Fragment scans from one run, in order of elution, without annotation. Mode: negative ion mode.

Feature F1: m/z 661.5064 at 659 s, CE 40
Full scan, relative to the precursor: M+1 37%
62.6045: 297, 64.0326: 88, 66.1480: 88, 88.7221: 106, 93.6723: 96, 194.5357: 114, 218.3603: 97, 300.5255: 110, 300.9990: 1000, 468.5049: 112

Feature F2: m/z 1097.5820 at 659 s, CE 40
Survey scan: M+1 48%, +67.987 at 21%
159.0387: 294, 173.0883: 256, 300.9678: 502, 301.0101: 1000, 393.3702: 247, 414.3761: 257, 432.3474: 254, 463.8543: 274, 508.3838: 352, 710.2638: 290, 710.3914: 505, 891.0723: 297, 922.1550: 284, 1084.1554: 323

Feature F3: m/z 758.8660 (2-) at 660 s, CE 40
112.9842: 165, 134.0239: 153, 156.3031: 163, 177.2334: 156, 186.6911: 149, 189.5622: 162, 255.2326: 255, 257.2970: 149, 300.9876: 1000, 457.1522: 169, 705.0114: 157, 710.5947: 303, 909.6144: 152, 976.5999: 182

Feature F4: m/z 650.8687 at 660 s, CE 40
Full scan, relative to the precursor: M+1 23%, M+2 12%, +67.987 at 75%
77.9468: 147, 91.9412: 178, 174.9572: 409, 301.0042: 1000

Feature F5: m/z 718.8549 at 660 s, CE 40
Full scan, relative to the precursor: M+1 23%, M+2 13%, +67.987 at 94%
52.9185: 94, 68.9923: 99, 116.9676: 103, 121.8383: 92, 220.9513: 122, 231.7746: 126, 300.9780: 1000, 301.0214: 256, 380.8719: 108, 381.7032: 116, 400.9359: 105, 711.8822: 391

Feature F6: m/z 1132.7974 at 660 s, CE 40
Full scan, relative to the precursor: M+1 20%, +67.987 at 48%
126.0357: 330, 300.0489: 363, 300.9704: 988, 301.0140: 1000, 527.9152: 352, 602.5068: 405, 710.3506: 554, 728.5682: 353, 786.9567: 335, 904.3957: 328

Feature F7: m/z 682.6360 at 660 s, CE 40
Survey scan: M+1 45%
57.0287: 160, 300.9675: 487, 301.0096: 789, 337.3544: 432, 650.3105: 170, 682.6353: 1000

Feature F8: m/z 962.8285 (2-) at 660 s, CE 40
255.2328: 741, 256.2355: 330, 279.2338: 609, 280.2361: 408, 300.9929: 1000, 379.1302: 221, 380.1286: 163, 397.1346: 433, 398.1350: 177, 635.3657: 186, 636.3666: 189, 653.3678: 122, 654.3813: 137, 711.6329: 237

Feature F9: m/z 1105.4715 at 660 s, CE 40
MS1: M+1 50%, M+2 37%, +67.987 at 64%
213.9881: 289, 214.0141: 1000, 255.9804: 78, 301.0067: 232, 328.4026: 71, 353.0699: 79, 353.7782: 77

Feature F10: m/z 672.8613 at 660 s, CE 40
69.0909: 199, 78.9586: 738, 152.9970: 684, 255.2363: 1000, 256.2391: 508, 279.2364: 293, 300.9699: 346, 301.0138: 413, 301.0267: 322, 391.2263: 331, 392.2358: 378, 595.6624: 264, 649.8720: 254

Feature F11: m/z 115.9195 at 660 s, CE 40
62.4613: 167, 83.5802: 68, 88.5706: 68, 89.2648: 68, 99.9255: 178, 101.3983: 69, 115.9195: 1000

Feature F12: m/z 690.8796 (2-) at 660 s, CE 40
214.3098: 981, 214.3358: 1000, 237.3430: 173, 300.9881: 619, 313.4180: 130, 451.6957: 148, 465.9665: 147, 744.6193: 154

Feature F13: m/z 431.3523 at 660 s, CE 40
110.9612: 43, 112.0824: 40, 114.9886: 72, 115.0729: 38, 130.9843: 152, 133.8567: 38, 158.9776: 372, 226.9660: 251, 282.9996: 54, 294.9562: 57, 300.9750: 161, 311.8059: 47, 431.3488: 1000

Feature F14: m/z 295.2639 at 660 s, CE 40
52.0251: 33, 86.9930: 64, 102.9881: 60, 114.9876: 195, 130.9826: 558, 158.9776: 963, 226.9657: 176, 254.9873: 60, 274.9937: 44, 295.2682: 1000

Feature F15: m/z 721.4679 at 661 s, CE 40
78.9583: 207, 118.1352: 84, 255.2345: 181, 300.9958: 1000, 467.0786: 103, 713.2902: 159

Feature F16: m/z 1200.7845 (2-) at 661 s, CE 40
177.0234: 194, 194.9224: 204, 207.4873: 166, 207.9571: 190, 300.9659: 362, 301.0081: 1000, 308.4014: 200, 710.5447: 368, 970.1652: 227, 2304.8340: 276

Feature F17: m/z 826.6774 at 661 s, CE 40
181.9533: 305, 249.8260: 341, 279.2358: 646, 300.9732: 1000, 301.0199: 522, 328.8779: 324, 341.3435: 359

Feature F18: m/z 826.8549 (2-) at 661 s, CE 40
122.2260: 116, 179.0540: 121, 279.2330: 1000, 280.2365: 241, 281.2479: 405, 282.2512: 151, 300.9751: 559, 301.0166: 198, 646.6174: 183, 664.6279: 172, 709.9153: 269, 766.5406: 728, 1428.1494: 114, 1619.4628: 135

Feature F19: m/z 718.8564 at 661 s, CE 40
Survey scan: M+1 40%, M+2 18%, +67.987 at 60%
111.9887: 498, 300.9725: 1000, 301.0120: 911, 524.5501: 546

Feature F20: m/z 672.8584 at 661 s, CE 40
78.9582: 1000, 96.9689: 257, 152.9960: 919, 196.8945: 276, 255.2350: 595, 256.2394: 760, 280.2395: 257, 300.9641: 484, 301.0075: 512, 320.0780: 270, 392.2285: 358, 468.5174: 321, 640.8253: 264

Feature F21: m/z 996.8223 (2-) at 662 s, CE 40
198.3176: 207, 246.2655: 235, 290.4673: 198, 300.9679: 670, 301.0105: 1000, 709.5601: 409

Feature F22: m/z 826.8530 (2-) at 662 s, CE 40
250.0229: 127, 279.2339: 1000, 280.2379: 164, 281.2473: 328, 282.2516: 174, 301.0014: 771, 306.2325: 123, 337.3501: 112, 367.3580: 112, 646.6074: 184, 660.2904: 122, 706.4550: 111, 709.6113: 273, 766.5385: 755

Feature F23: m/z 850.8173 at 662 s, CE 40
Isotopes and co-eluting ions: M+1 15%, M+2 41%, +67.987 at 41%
132.8522: 148, 300.9998: 1000, 709.9178: 220, 710.0399: 223

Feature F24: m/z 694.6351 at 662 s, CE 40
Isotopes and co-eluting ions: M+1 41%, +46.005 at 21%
78.9587: 417, 152.9966: 495, 264.2932: 167, 300.9942: 1000, 694.6417: 793

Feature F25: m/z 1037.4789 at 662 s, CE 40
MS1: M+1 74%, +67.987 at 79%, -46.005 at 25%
105.1240: 239, 124.0240: 205, 205.0661: 222, 300.9656: 726, 301.0102: 1000, 709.5884: 417

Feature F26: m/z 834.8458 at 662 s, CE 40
78.9579: 1000, 96.9685: 244, 152.9947: 312, 223.0031: 113, 241.0120: 440, 242.0186: 87, 255.2335: 565, 256.2361: 384, 279.2334: 538, 280.2364: 315, 300.9604: 91, 301.0028: 271, 410.3951: 49, 709.8914: 67

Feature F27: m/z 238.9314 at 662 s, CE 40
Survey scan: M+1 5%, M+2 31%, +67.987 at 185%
74.9894: 55, 91.0207: 73, 102.9555: 521, 112.9853: 41, 149.0101: 26, 206.9982: 23, 223.0046: 46, 223.0276: 1000

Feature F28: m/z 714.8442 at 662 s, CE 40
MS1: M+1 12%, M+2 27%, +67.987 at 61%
152.9961: 163, 164.0415: 126, 255.2367: 355, 279.2354: 228, 300.9752: 1000, 301.0182: 395, 712.3177: 206, 712.4551: 256

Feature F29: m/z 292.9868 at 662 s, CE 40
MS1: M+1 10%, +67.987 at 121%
89.0232: 1000, 94.9282: 66, 96.9590: 801, 112.9854: 107, 123.0493: 68, 157.0110: 757, 221.1560: 82, 236.1106: 66, 252.9895: 123, 272.9987: 102, 292.9857: 118

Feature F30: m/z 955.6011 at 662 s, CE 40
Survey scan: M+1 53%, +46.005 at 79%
170.1166: 94, 209.8446: 86, 295.2310: 175, 300.9889: 1000, 492.4614: 98, 710.9106: 282

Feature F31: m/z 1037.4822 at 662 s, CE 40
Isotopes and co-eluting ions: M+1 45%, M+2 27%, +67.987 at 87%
77.0511: 257, 112.8857: 265, 300.9661: 415, 301.0079: 1000, 710.5608: 560

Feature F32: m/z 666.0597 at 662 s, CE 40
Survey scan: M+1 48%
80.9818: 575, 119.9072: 631, 170.0043: 556, 292.1909: 504, 300.9641: 1000, 301.0151: 977, 330.9615: 530, 483.2763: 573

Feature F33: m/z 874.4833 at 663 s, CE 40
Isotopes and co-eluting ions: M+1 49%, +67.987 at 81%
76.9410: 63, 213.8259: 1000, 279.2372: 248, 300.9857: 295, 313.0311: 61, 435.1487: 69

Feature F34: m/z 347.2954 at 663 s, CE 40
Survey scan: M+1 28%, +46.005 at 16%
81.0341: 18, 155.8992: 5, 159.1842: 6, 214.9305: 60, 214.9560: 8, 279.2371: 24, 288.3024: 6, 300.9729: 11, 303.3101: 17, 305.2848: 63, 347.2955: 1000

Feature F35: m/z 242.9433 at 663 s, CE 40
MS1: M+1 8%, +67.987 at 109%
118.9651: 131, 146.9601: 680, 160.9772: 21, 174.9305: 22, 174.9552: 1000, 223.0022: 21

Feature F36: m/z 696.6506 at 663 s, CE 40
78.9578: 521, 152.9967: 288, 253.2188: 123, 255.2342: 111, 267.2353: 101, 279.2325: 442, 280.2372: 460, 301.0027: 471, 351.3690: 307, 397.3730: 179, 408.0734: 99, 415.2289: 209, 416.2335: 218, 696.6574: 1000

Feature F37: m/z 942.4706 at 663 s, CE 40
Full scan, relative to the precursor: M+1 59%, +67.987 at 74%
66.8801: 167, 68.0597: 175, 76.9227: 205, 105.0987: 191, 164.0457: 212, 220.0509: 1000, 279.2375: 571, 300.9851: 378, 472.6939: 216, 499.4692: 206, 610.9349: 202, 738.5198: 584

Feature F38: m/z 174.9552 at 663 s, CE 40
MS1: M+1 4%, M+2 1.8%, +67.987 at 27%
118.9652: 305, 146.9603: 1000, 160.9761: 67, 174.9554: 172

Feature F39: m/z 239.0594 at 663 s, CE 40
74.9896: 47, 91.0209: 70, 102.9557: 457, 112.9844: 48, 149.0101: 24, 222.9926: 23, 223.0048: 45, 223.0280: 1000, 239.0632: 30

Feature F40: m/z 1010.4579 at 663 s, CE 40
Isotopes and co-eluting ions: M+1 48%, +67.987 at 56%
213.7661: 1000, 233.2929: 82, 279.2379: 230, 300.9846: 430, 401.6512: 90, 563.7763: 89, 738.5178: 183, 869.5259: 101

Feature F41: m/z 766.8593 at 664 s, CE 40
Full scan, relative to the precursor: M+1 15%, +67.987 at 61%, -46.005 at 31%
56.8934: 233, 59.0128: 279, 115.9549: 281, 279.2362: 760, 292.2926: 262, 300.9937: 1000, 301.0602: 260, 331.4002: 335, 640.8939: 324, 710.4431: 349

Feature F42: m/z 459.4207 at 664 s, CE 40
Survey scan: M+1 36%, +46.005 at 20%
51.0461: 35, 81.0340: 16, 104.9743: 8, 122.0377: 9, 255.2337: 11, 300.9956: 70, 323.2235: 7, 378.1674: 6, 417.4156: 30, 439.0053: 7, 459.4206: 1000

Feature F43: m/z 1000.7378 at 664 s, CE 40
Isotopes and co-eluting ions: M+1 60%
78.9542: 30, 78.9586: 114, 152.9964: 47, 214.2612: 31, 279.2330: 1000, 300.9885: 208, 366.7435: 26, 386.8899: 28, 710.3608: 48, 742.5244: 33, 818.6120: 37, 1000.7373: 608

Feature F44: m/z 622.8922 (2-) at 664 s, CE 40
98.1171: 209, 98.5149: 167, 109.4924: 157, 183.2722: 202, 242.3786: 225, 300.9771: 1000, 380.4676: 176, 710.1232: 371

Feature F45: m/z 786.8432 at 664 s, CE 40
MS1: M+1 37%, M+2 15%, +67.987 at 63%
107.9535: 429, 183.8788: 440, 209.1590: 447, 300.9715: 868, 301.0109: 1000

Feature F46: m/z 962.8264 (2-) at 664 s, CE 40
255.2328: 838, 256.2371: 426, 279.2331: 1000, 280.2358: 476, 301.0044: 329, 379.1228: 306, 380.1277: 195, 397.1339: 437, 398.1360: 192, 635.3657: 172, 636.3694: 264, 654.3812: 176, 660.3694: 159, 916.6021: 182

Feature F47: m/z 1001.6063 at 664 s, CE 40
78.9586: 188, 103.0485: 65, 134.8730: 65, 279.2330: 1000, 280.2371: 375, 300.9918: 388, 301.0525: 86, 314.2664: 64, 589.2177: 87, 616.9754: 76, 710.3022: 65

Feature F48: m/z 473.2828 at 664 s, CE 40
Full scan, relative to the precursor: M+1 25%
67.0737: 27, 79.0718: 38, 205.1618: 121, 300.9951: 126, 311.1855: 39, 337.0564: 31, 364.1610: 31, 457.2578: 85, 473.2823: 1000

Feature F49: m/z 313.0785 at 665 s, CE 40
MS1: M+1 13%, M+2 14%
74.9895: 203, 91.0209: 1000, 93.0008: 56, 176.9606: 45, 273.0002: 72, 300.9941: 351

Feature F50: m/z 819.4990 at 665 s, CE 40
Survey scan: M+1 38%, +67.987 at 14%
78.9583: 128, 213.8495: 1000, 213.8755: 432, 241.0139: 145, 241.2196: 140, 279.2363: 90, 289.1690: 91, 300.9728: 197, 301.0131: 142, 676.1560: 99

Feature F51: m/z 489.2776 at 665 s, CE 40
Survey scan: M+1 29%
125.0232: 774, 148.9575: 208, 209.9574: 53, 216.1530: 517, 216.9470: 87, 283.1104: 1000, 284.9360: 84, 300.9896: 185, 301.0283: 50, 384.7258: 68

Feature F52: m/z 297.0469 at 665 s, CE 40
92.9276: 129, 102.9563: 73, 132.9810: 115, 146.9300: 57, 149.0083: 498, 160.9750: 285, 228.9671: 78, 228.9913: 87, 248.9975: 79, 256.9855: 104, 264.9880: 184, 276.9921: 119, 281.0177: 72, 297.0470: 1000

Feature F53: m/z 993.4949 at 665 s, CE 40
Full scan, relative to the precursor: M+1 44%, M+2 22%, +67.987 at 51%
300.9521: 428, 301.0070: 1000, 346.2261: 291, 710.2620: 324

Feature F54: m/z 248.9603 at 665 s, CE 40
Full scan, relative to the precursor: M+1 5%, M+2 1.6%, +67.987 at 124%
112.9845: 1000, 180.9725: 35

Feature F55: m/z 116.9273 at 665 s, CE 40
57.9489: 111, 99.9251: 203, 116.9286: 1000

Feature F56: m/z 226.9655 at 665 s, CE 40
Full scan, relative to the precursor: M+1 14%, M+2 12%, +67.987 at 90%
70.9981: 40, 86.9933: 102, 92.9953: 29, 102.9873: 109, 114.9876: 184, 130.9826: 752, 142.9931: 61, 158.9776: 1000, 162.9984: 43, 178.9942: 66, 181.0728: 25, 195.8299: 25, 206.9892: 56, 215.0268: 262

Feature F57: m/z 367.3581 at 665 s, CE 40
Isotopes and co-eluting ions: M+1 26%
132.9042: 18, 132.9169: 16, 300.9677: 49, 301.0094: 70, 352.9449: 19, 367.3589: 1000

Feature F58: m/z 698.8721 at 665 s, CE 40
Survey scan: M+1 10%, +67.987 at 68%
75.0078: 246, 100.0405: 143, 118.0511: 226, 187.8847: 150, 215.1011: 834, 215.1280: 1000, 301.0077: 348, 374.2960: 419, 437.9415: 182

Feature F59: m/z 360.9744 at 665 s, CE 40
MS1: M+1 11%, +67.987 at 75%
89.0233: 936, 112.9855: 236, 143.8586: 73, 157.0111: 1000, 293.1810: 131, 300.9936: 779, 340.9867: 102

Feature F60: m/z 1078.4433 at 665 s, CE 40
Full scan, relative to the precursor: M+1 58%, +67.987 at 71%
213.7835: 1000, 213.8099: 689, 300.9731: 312, 301.0137: 151, 331.8886: 112

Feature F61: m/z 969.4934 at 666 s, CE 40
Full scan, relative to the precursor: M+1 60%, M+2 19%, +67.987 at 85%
122.0004: 155, 239.2849: 209, 300.9864: 1000, 324.0371: 182

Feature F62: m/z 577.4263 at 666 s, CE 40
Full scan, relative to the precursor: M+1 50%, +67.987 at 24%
52.9141: 56, 133.0286: 297, 174.9571: 96, 177.0202: 62, 190.9916: 60, 247.9594: 50, 300.9773: 350, 301.0184: 81, 304.9179: 80, 536.5500: 63, 562.4001: 235, 577.4266: 1000

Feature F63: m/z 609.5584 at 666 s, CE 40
77.9574: 117, 300.9767: 1000, 301.0200: 316, 574.3016: 111

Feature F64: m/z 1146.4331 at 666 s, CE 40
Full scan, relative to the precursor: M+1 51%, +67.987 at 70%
300.8902: 215, 300.9471: 422, 301.0074: 1000, 332.0439: 200, 472.2312: 195, 522.1804: 200, 712.6796: 231, 992.5427: 229

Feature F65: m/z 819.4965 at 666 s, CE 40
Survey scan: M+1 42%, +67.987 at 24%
78.9583: 179, 117.0859: 81, 194.9778: 82, 214.8319: 1000, 241.2205: 146, 301.0085: 133

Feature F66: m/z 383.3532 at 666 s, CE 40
110.9746: 833, 133.8645: 34, 161.8856: 31, 178.9480: 52, 178.9631: 347, 300.9760: 273, 301.0178: 68, 329.9724: 35, 337.3486: 363, 363.0102: 33, 383.3539: 1000

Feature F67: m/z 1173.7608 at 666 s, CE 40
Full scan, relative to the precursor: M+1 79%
94.9025: 53, 138.1287: 57, 213.9517: 85, 213.9720: 969, 229.1611: 77, 257.1549: 575, 277.1794: 93, 300.9956: 262, 387.2220: 78, 1080.9229: 74, 1173.7600: 1000

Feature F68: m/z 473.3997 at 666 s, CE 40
93.0784: 189, 205.1597: 1000, 256.1015: 170, 258.1179: 178, 301.0076: 533, 445.4114: 262, 457.2574: 248

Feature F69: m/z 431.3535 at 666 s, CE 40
77.0518: 62, 114.9886: 176, 130.9839: 311, 152.9960: 78, 158.9779: 926, 188.9481: 69, 226.9660: 486, 284.7382: 79, 294.9547: 93, 300.9962: 478, 431.3599: 1000

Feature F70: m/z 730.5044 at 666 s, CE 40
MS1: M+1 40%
72.8896: 100, 79.0866: 109, 132.8325: 106, 142.1054: 115, 152.9946: 130, 159.0660: 135, 255.2367: 155, 300.9615: 173, 301.0028: 1000, 302.8777: 114, 460.2528: 107, 584.5712: 118, 712.1671: 322, 712.2960: 177

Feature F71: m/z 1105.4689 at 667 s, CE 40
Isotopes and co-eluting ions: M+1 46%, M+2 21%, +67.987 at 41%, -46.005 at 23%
147.9448: 118, 170.8881: 166, 300.9972: 1000, 710.5836: 280, 774.5651: 150

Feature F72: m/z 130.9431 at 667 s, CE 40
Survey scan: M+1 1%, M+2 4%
62.5057: 1000, 88.8723: 338, 90.4114: 395, 92.2343: 460

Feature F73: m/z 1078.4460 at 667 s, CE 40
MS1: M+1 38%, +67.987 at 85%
199.0763: 114, 216.2323: 1000, 290.0560: 127, 301.0013: 228, 315.9672: 110, 330.7601: 111, 578.8082: 149, 623.2788: 122

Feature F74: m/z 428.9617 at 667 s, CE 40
89.0233: 868, 91.0729: 125, 108.0612: 112, 112.9854: 280, 115.9634: 143, 157.0112: 1000, 300.9726: 466, 301.0155: 320

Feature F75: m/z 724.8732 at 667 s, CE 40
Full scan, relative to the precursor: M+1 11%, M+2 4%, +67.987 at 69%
112.9843: 823, 301.0034: 1000, 316.9507: 292, 388.0721: 175, 709.3311: 241, 709.4448: 277

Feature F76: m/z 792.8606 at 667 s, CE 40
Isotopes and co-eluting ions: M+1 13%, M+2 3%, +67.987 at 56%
112.9854: 504, 215.9460: 486, 215.9724: 1000, 236.9174: 160, 301.0071: 304, 316.9510: 172, 649.3533: 172

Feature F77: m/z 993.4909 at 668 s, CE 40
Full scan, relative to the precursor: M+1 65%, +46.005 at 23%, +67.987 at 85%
137.8248: 126, 221.8772: 115, 289.2212: 125, 300.9780: 1000, 301.0205: 290, 711.2291: 417

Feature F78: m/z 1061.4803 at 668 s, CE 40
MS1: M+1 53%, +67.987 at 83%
148.1036: 138, 229.0232: 148, 300.9876: 1000, 494.7938: 167, 545.5034: 178, 710.7437: 219, 997.9091: 180

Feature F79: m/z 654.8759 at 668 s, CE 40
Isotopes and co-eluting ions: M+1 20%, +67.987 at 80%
56.1843: 122, 62.5226: 308, 81.1305: 146, 159.6093: 125, 300.9842: 1000

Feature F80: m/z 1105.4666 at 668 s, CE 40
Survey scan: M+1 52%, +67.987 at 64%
77.0603: 190, 79.0527: 187, 160.8030: 190, 186.1363: 225, 300.9817: 1000, 301.0439: 258, 343.8531: 209, 458.5038: 208, 711.2328: 208, 734.6055: 224

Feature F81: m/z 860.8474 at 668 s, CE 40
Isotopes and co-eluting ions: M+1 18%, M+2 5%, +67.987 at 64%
78.9585: 260, 82.1107: 169, 89.9987: 203, 300.9669: 790, 301.0105: 1000, 396.2614: 207, 711.1260: 365

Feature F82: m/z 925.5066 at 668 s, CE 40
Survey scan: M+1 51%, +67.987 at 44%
216.8348: 1000, 216.8600: 223, 279.2346: 230, 301.0043: 350, 432.9799: 124, 558.3830: 150, 622.0844: 150, 857.5439: 147

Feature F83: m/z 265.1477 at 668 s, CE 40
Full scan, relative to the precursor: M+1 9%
96.9589: 723, 112.9847: 88, 161.1958: 16, 178.9936: 25, 197.0039: 19, 216.9918: 61, 224.9977: 26, 244.9871: 54, 265.1478: 1000

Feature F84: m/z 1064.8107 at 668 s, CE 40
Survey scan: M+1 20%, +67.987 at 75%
166.7951: 213, 300.9677: 928, 301.0127: 1000, 710.1021: 447, 710.2473: 459

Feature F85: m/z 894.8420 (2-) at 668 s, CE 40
135.3423: 166, 300.9776: 1000, 360.0193: 178, 709.9962: 399, 711.4674: 169

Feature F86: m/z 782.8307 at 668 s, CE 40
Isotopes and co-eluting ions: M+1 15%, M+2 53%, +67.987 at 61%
88.0754: 111, 118.1353: 113, 300.9950: 1000, 622.3768: 132, 709.9957: 286

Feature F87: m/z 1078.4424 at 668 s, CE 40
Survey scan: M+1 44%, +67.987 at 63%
197.8359: 139, 300.9920: 1000, 361.1339: 179, 710.0370: 208, 710.1656: 113, 738.5106: 212, 1001.3706: 144

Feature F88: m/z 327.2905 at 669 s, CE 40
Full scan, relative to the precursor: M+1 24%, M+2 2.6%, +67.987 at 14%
279.2697: 27, 281.2849: 482, 309.2812: 12, 327.2904: 1000

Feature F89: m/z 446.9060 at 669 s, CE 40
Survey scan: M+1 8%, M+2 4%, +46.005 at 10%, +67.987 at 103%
118.9660: 43, 146.9602: 484, 174.9185: 22, 174.9554: 1000, 205.1926: 21, 242.9431: 416, 300.9984: 48, 310.9355: 59, 403.3612: 27

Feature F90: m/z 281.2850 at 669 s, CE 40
159.1959: 321, 198.1861: 246, 221.0068: 270, 240.9933: 1000, 260.9991: 519, 279.2727: 521

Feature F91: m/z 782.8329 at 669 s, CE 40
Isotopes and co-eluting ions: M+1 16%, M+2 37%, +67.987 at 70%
61.0622: 246, 182.8710: 258, 300.9820: 1000, 340.0882: 251, 448.0475: 314, 682.3134: 304

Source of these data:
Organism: Triticum aestivum
Acquired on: Thermo Q Exactive HF-X Orbitrap
Study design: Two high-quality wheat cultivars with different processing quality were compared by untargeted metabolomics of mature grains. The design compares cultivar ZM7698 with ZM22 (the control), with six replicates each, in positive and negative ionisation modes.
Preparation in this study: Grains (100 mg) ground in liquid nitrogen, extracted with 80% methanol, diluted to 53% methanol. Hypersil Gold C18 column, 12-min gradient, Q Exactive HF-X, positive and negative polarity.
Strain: Zhoumai 22
Extract: 80% methanol
Method: negative polarity, C18
Material: grain
Project: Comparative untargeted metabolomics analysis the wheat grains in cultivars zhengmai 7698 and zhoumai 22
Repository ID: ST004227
